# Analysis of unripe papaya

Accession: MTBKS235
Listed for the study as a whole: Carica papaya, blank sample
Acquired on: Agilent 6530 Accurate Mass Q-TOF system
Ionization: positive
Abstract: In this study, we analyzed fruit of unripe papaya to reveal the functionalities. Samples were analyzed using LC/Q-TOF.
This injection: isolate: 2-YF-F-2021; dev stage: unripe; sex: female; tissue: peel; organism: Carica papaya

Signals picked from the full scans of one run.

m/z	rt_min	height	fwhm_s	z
924.014	0.11	3.7e3	20	-
923.012	0.33	2.1e4	20	-
922.010	0.37	1.1e5	20	-
121.051	0.37	3.7e4	20	1
182.981	0.69	4.1e3	67	-
922.010	0.72	1.1e5	20	1
121.051	0.72	3.2e4	20	-
922.010	1.08	1.3e5	20	1
121.051	1.08	3.4e4	20	-
924.014	1.31	4.3e3	20	-
922.010	1.42	1.3e5	20	1
121.051	1.43	3.3e4	20	-
923.012	1.46	2.7e4	20	-
128.952	1.54	4.3e3	63	-
78.023	1.59	3.3e3	5	-
168.050	1.59	7.3e3	5	-
128.025	1.59	3.3e3	5	-
127.024	1.60	1.5e4	5	-
84.960	1.60	1.3e4	5	-
112.005	1.60	5.6e3	4	-
151.035	1.60	7.4e3	5	-
110.009	1.61	2.8e4	5	-
143.001	1.61	1.4e4	5	-
924.014	1.61	4.4e3	20	-
111.010	1.61	5.1e3	5	-
162.050	1.61	3.6e3	7	-
125.986	1.62	1.4e4	5	-
251.160	1.62	1.0e4	6	-
185.065	1.62	3.8e3	5	-
145.035	1.63	4.7e3	7	-
922.010	1.63	1.3e5	20	-
132.003	1.63	7.3e3	8	-
104.009	1.64	5.2e3	7	-
149.019	1.64	4.6e3	8	-
131.129	1.67	1.5e4	8	-
130.967	1.69	3.4e3	47	-
114.102	1.69	3.2e3	7	-
309.166	1.71	3.9e3	4	1
147.113	1.72	1.9e4	4	-
130.086	1.72	6.0e3	4	-
156.076	1.74	1.0e4	4	1
147.030	1.74	3.5e3	4	-
121.051	1.74	3.6e4	20	-
145.144	1.75	4.7e3	8	-
189.159	1.77	2.2e4	6	1
959.964	1.78	3.3e3	7	1
164.073	1.78	1.2e4	8	1
352.816	1.78	3.3e3	3	-
274.873	1.79	7.0e3	3	-
526.757	1.79	3.9e3	2	-
208.884	1.79	3.6e3	3	-
122.925	1.79	3.8e4	3	-
290.847	1.79	2.7e4	3	1
206.886	1.79	1.7e4	3	-
542.730	1.79	8.5e3	2	-
458.769	1.79	6.8e3	2	-
544.730	1.79	4.2e3	2	-
442.795	1.79	3.5e3	2	-
124.923	1.80	6.4e3	3	-
251.030	1.80	3.5e3	4	-
292.932	1.81	5.5e3	2	-
208.972	1.82	2.5e4	3	1
378.982	1.83	1.2e4	2	1
213.075	1.83	3.7e3	6	-
262.068	1.84	1.4e4	2	1
222.030	1.85	3.7e3	1	-
155.042	1.85	3.2e3	3	-
175.118	1.85	3.1e4	10	1
171.016	1.85	1.4e4	3	-
326.126	1.85	4.7e3	2	-
185.031	1.86	4.9e3	2	-
319.033	1.86	1.1e4	5	-
304.149	1.86	1.0e4	5	1
381.079	1.86	5.3e3	3	1
333.068	1.86	3.0e4	2	1
224.112	1.86	1.9e4	3	1
337.171	1.86	4.2e3	3	1
318.027	1.86	3.6e3	5	-
106.050	1.87	2.3e4	5	1
228.006	1.87	3.6e3	3	-
116.034	1.87	6.1e4	5	1
206.101	1.87	6.7e3	3	-
60.045	1.87	6.1e3	5	-
133.060	1.88	8.8e5	5	-
481.085	1.88	4.7e3	5	-
221.084	1.88	3.8e3	6	-
134.059	1.88	5.2e4	6	1
184.072	1.88	2.3e4	5	-
87.055	1.88	5.3e4	6	-
74.024	1.88	1.6e4	5	-
259.092	1.89	5.6e4	7	1
220.081	1.89	3.3e4	6	-
238.091	1.89	1.6e4	6	-
88.041	1.89	1.2e4	6	-
268.105	1.89	1.1e4	5	1
258.111	1.89	3.6e3	3	-
131.052	1.89	8.2e3	6	-
250.093	1.89	6.4e3	6	-
295.113	1.90	3.8e5	7	1
147.076	1.90	1.8e5	6	-
277.102	1.90	8.3e4	7	1
101.071	1.90	4.0e3	6	-
643.136	1.90	3.5e3	4	1
104.107	1.91	5.5e5	6	1
130.049	1.91	1.1e5	6	-
218.067	1.91	3.6e3	6	-
84.045	1.91	9.6e3	7	-
211.070	1.91	8.9e3	7	-
258.110	1.91	3.7e3	4	-
725.243	1.92	4.0e3	5	1
74.058	1.92	3.4e3	5	-
367.045	1.92	3.3e3	4	-
120.065	1.92	2.2e4	6	-
252.107	1.93	9.2e3	8	-
102.055	1.93	9.8e3	7	-
273.107	1.93	6.8e3	7	1
309.129	1.94	1.1e5	7	-
291.118	1.94	1.2e4	7	-
265.104	1.94	4.3e3	7	-
233.982	1.94	3.4e3	10	-
311.127	1.95	4.0e3	4	-
166.053	1.95	3.4e3	6	-
234.097	1.95	7.4e3	8	-
86.060	1.96	8.3e3	6	-
148.061	1.96	4.8e4	5	1
203.149	1.96	4.4e3	6	-
332.966	1.96	3.3e3	8	-
104.070	1.96	1.0e5	5	1
414.045	1.96	6.6e3	7	-
280.995	1.96	4.2e3	10	-
310.125	1.97	2.2e4	8	-
298.063	1.97	7.9e3	5	1
174.968	1.97	4.6e3	9	-
294.004	1.97	3.9e3	7	-
266.123	1.97	4.3e5	6	1
248.112	1.97	6.9e4	6	1
475.176	1.97	1.6e4	5	-
282.117	1.97	1.4e4	7	1
199.025	1.97	5.4e3	7	-
230.102	1.97	4.1e3	6	-
476.168	1.98	8.5e3	5	1
385.091	1.98	6.6e3	7	1
264.108	1.98	4.1e3	7	-
415.052	1.98	5.0e3	6	-
292.107	1.98	4.1e3	6	-
295.011	1.98	3.8e3	7	-
216.979	1.98	4.8e3	8	-
85.029	1.99	7.9e3	7	-
204.086	1.99	5.5e3	7	-
69.034	1.99	3.9e3	7	-
99.043	1.99	3.4e3	8	-
289.063	2.00	1.3e4	5	-
98.984	2.00	1.3e4	18	-
180.085	2.00	5.8e3	6	-
198.096	2.00	4.5e3	6	-
261.046	2.00	3.6e3	2	-
97.029	2.00	5.9e3	7	-
234.989	2.00	5.4e3	8	-
324.014	2.00	3.2e3	6	-
127.039	2.00	1.7e4	7	1
145.049	2.00	1.4e4	6	-
446.186	2.00	7.0e3	4	-
289.559	2.00	3.7e3	6	-
325.112	2.01	1.3e4	6	1
490.176	2.01	5.2e3	5	-
495.019	2.01	4.1e3	7	-
177.067	2.01	3.9e3	2	-
118.086	2.01	3.3e3	5	-
129.066	2.01	3.7e3	5	-
370.084	2.02	8.8e3	5	1
163.060	2.02	7.3e3	6	-
160.096	2.02	6.9e3	5	-
381.079	2.02	5.2e3	6	-
541.142	2.02	4.9e3	4	2
186.970	2.02	4.5e3	9	-
177.063	2.02	4.4e3	3	-
360.150	2.03	3.1e4	6	1
113.963	2.03	8.3e3	13	-
397.042	2.03	3.4e3	9	-
138.055	2.03	2.3e5	5	1
276.000	2.03	4.3e3	9	-
236.112	2.03	5.9e3	7	-
365.105	2.03	4.0e3	6	-
289.069	2.04	9.0e3	2	-
343.123	2.04	4.9e3	6	-
116.071	2.05	9.1e4	5	1
134.077	2.06	4.6e3	2	-
70.066	2.09	1.6e4	7	1
922.010	2.10	1.3e5	20	-
205.085	2.10	3.1e3	4	-
121.051	2.10	3.1e4	20	1
134.080	2.10	8.2e3	5	-
175.107	2.11	5.2e5	6	1
112.076	2.11	2.3e4	6	1
129.102	2.11	6.5e3	6	-
278.122	2.11	3.3e3	8	-
349.207	2.11	8.1e3	4	-
923.012	2.13	2.5e4	21	1
293.170	2.13	1.7e4	9	1
114.091	2.14	9.1e3	6	-
337.160	2.14	6.6e4	9	1
319.149	2.14	8.2e3	9	-
296.133	2.15	5.4e3	11	-
193.930	2.15	3.5e3	20	-
131.118	2.15	3.4e4	5	-
122.964	2.21	8.2e3	24	-
88.932	2.23	3.1e3	62	-
81.938	2.23	4.8e3	22	-
109.032	2.23	3.6e3	5	-
174.076	2.25	1.3e4	5	-
182.983	2.26	3.2e3	18	-
140.954	2.27	4.2e3	21	-
157.966	2.27	3.2e3	20	-
130.968	2.28	3.5e3	18	-
249.072	2.31	6.5e3	6	-
158.001	2.33	5.5e3	21	-
281.142	2.34	4.2e3	10	-
262.128	2.34	1.1e4	10	-
280.139	2.35	3.1e4	10	-
128.952	2.37	6.3e3	45	-
172.976	2.39	7.1e3	6	1
189.991	2.39	3.8e3	3	-
126.969	2.39	3.1e3	5	-
142.964	2.40	3.7e3	8	-
118.086	2.40	7.4e4	6	1
72.081	2.40	2.0e4	6	1
233.950	2.43	3.3e3	7	-
113.964	2.45	9.7e3	12	-
277.971	2.45	5.3e3	8	-
922.010	2.45	1.6e5	20	-
321.962	2.45	1.3e4	8	-
293.008	2.46	4.7e3	7	-
923.012	2.47	3.0e4	20	-
229.974	2.47	2.2e4	10	-
121.051	2.48	4.3e4	20	-
322.968	2.49	1.0e4	7	-
72.938	2.49	4.9e3	72	-
502.115	2.49	4.5e3	13	1
139.977	2.50	3.3e3	8	-
157.996	2.57	5.2e3	1	-
130.969	2.58	3.2e3	5	-
924.013	2.60	4.7e3	20	-
206.065	2.71	2.6e4	6	-
157.966	2.72	3.7e3	236	-
96.961	2.72	4.2e3	204	-
308.090	2.73	6.7e3	7	-
256.128	2.73	5.5e3	6	-
274.092	2.75	1.3e4	6	1
158.001	2.76	5.7e3	246	-
123.055	2.78	1.1e4	4	-
189.122	2.79	3.3e3	7	-
307.083	2.80	6.6e3	8	-
130.966	2.80	3.6e3	162	-
922.010	2.80	1.5e5	20	1
121.051	2.80	3.4e4	20	-
158.966	2.82	1.9e4	594	-
175.976	2.84	5.4e3	239	-
141.958	2.85	2.6e4	658	1
922.010	2.86	1.5e5	20	1
97.969	2.86	7.7e3	657	-
150.058	2.86	4.9e3	4	-
182.982	2.87	3.5e3	236	-
226.144	2.91	3.9e4	4	1
314.092	2.93	6.7e3	3	-
219.133	2.93	5.2e3	3	-
130.050	2.93	3.9e4	3	1
344.133	2.93	6.7e3	4	1
268.104	2.94	9.3e3	4	-
294.154	2.96	1.9e4	5	1
276.145	2.96	5.9e3	5	-
289.055	2.96	4.3e3	4	-
202.143	3.02	9.6e3	5	-
165.054	3.03	6.2e3	4	-
98.982	3.03	3.5e3	40	-
182.081	3.03	3.1e4	5	1
176.091	3.03	6.4e3	5	-
136.075	3.03	6.1e3	4	-
121.051	3.18	3.3e4	20	1
132.102	3.19	7.4e4	5	1
86.097	3.19	1.5e4	4	1
294.154	3.19	1.2e4	10	-
276.144	3.19	4.2e3	8	1
228.159	3.45	1.3e4	7	1
924.014	3.46	4.9e3	20	-
132.102	3.52	7.5e4	6	1
922.010	3.52	1.6e5	20	1
121.051	3.52	4.0e4	20	-
86.097	3.54	1.4e4	6	-
924.014	3.73	4.6e3	20	1
184.060	3.81	4.7e3	6	-
228.159	3.81	4.4e3	7	-
922.010	3.84	1.5e5	20	-
121.051	3.87	3.4e4	20	1
923.012	3.87	2.9e4	20	-
121.051	4.19	3.9e4	20	-
923.012	4.19	3.0e4	20	-
922.010	4.22	1.5e5	20	-
270.133	4.44	4.4e3	9	-
924.014	4.52	5.0e3	20	-
922.010	4.54	1.5e5	20	1
121.051	4.54	3.3e4	20	-
924.014	4.88	5.1e3	20	-
922.010	4.91	1.5e5	20	1
121.051	4.91	3.9e4	20	-
924.014	5.23	5.5e3	21	-
922.010	5.25	1.5e5	20	1
121.051	5.25	3.5e4	20	-
924.013	5.29	4.8e3	20	-
130.966	5.41	3.1e3	178	-
922.010	5.60	1.6e5	20	1
121.051	5.60	3.7e4	20	1
923.012	5.82	3.1e4	20	-
922.010	5.93	1.5e5	20	-
924.014	5.93	4.8e3	20	-
121.051	5.95	3.7e4	20	-
924.014	5.99	5.5e3	20	-
166.086	6.25	3.6e4	10	-
120.080	6.26	1.5e4	9	-
923.012	6.28	2.9e4	20	-
167.089	6.28	4.1e3	10	-
922.010	6.30	1.6e5	20	-
121.051	6.30	3.7e4	20	-
924.014	6.46	5.6e3	20	-
922.010	6.65	1.6e5	20	1
121.051	6.65	3.3e4	20	-
182.982	6.70	3.3e3	51	-
924.014	6.80	4.8e3	20	-
923.012	6.95	2.9e4	20	-
922.010	7.00	1.5e5	20	-
121.051	7.00	3.2e4	20	-
924.014	7.27	5.4e3	20	-
922.010	7.35	1.5e5	20	1
121.051	7.35	3.5e4	20	-
220.117	7.63	3.6e3	11	-
922.010	7.70	1.7e5	20	1
121.051	7.70	4.1e4	20	-
923.012	8.03	3.0e4	20	-
922.010	8.06	1.5e5	20	-
121.051	8.06	3.9e4	20	-
922.010	8.41	1.6e5	20	1
121.051	8.41	4.0e4	20	-
924.013	8.55	5.8e3	20	-
922.010	8.74	1.6e5	21	-
121.051	8.76	3.6e4	21	-
923.012	8.76	3.0e4	21	-
182.982	9.02	3.5e3	42	-
924.014	9.09	5.3e3	20	-
922.010	9.12	1.6e5	21	1
121.051	9.12	3.6e4	21	-
182.984	9.17	3.3e3	6	-
924.013	9.22	5.8e3	20	-
130.966	9.29	3.2e3	56	-
128.951	9.30	3.6e3	245	-
922.010	9.48	1.6e5	21	1
121.051	9.48	3.7e4	21	-
130.966	9.51	3.1e3	140	-
182.982	9.63	3.3e3	33	-
922.010	9.84	1.7e5	21	1
121.051	9.84	3.9e4	21	-
176.932	9.86	3.1e3	2	-
923.012	9.87	3.2e4	21	-
922.010	10.20	1.6e5	21	-
121.051	10.20	3.4e4	21	-
924.013	10.20	5.7e3	21	-
922.010	10.56	1.6e5	21	1
121.051	10.57	3.5e4	21	1
182.982	10.59	4.3e3	74	-
924.014	10.74	5.7e3	22	-
121.051	10.89	3.3e4	21	1
923.012	10.91	3.2e4	21	-
922.010	10.93	1.7e5	21	-
924.014	11.00	5.5e3	21	-
182.982	11.04	3.6e3	38	-
922.010	11.29	1.6e5	21	1
121.051	11.30	3.5e4	21	-
176.930	11.32	3.4e3	97	-
128.951	11.53	3.1e3	11	-
923.012	11.62	3.3e4	21	-
922.010	11.66	1.7e5	21	-
121.051	11.66	3.9e4	21	-
152.052	11.81	4.7e3	23	-
312.089	11.82	3.3e3	19	-
314.105	11.84	1.1e4	25	-
128.951	11.86	3.4e3	90	-
168.047	11.87	1.9e4	23	-
330.100	11.88	5.3e3	21	-
922.010	12.03	1.7e5	21	1
121.051	12.03	3.8e4	21	-
924.014	12.07	5.4e3	22	-
249.995	12.07	3.4e3	151	-
922.010	12.40	1.6e5	21	1
121.051	12.40	3.7e4	21	-
133.067	12.42	3.4e3	45	-
923.012	12.75	2.9e4	21	1
922.010	12.77	1.5e5	21	-
121.051	12.77	3.6e4	21	-
149.044	12.79	8.6e3	50	1
232.980	12.79	5.9e3	216	-
922.010	12.80	1.5e5	21	1
176.930	12.91	4.1e3	117	-
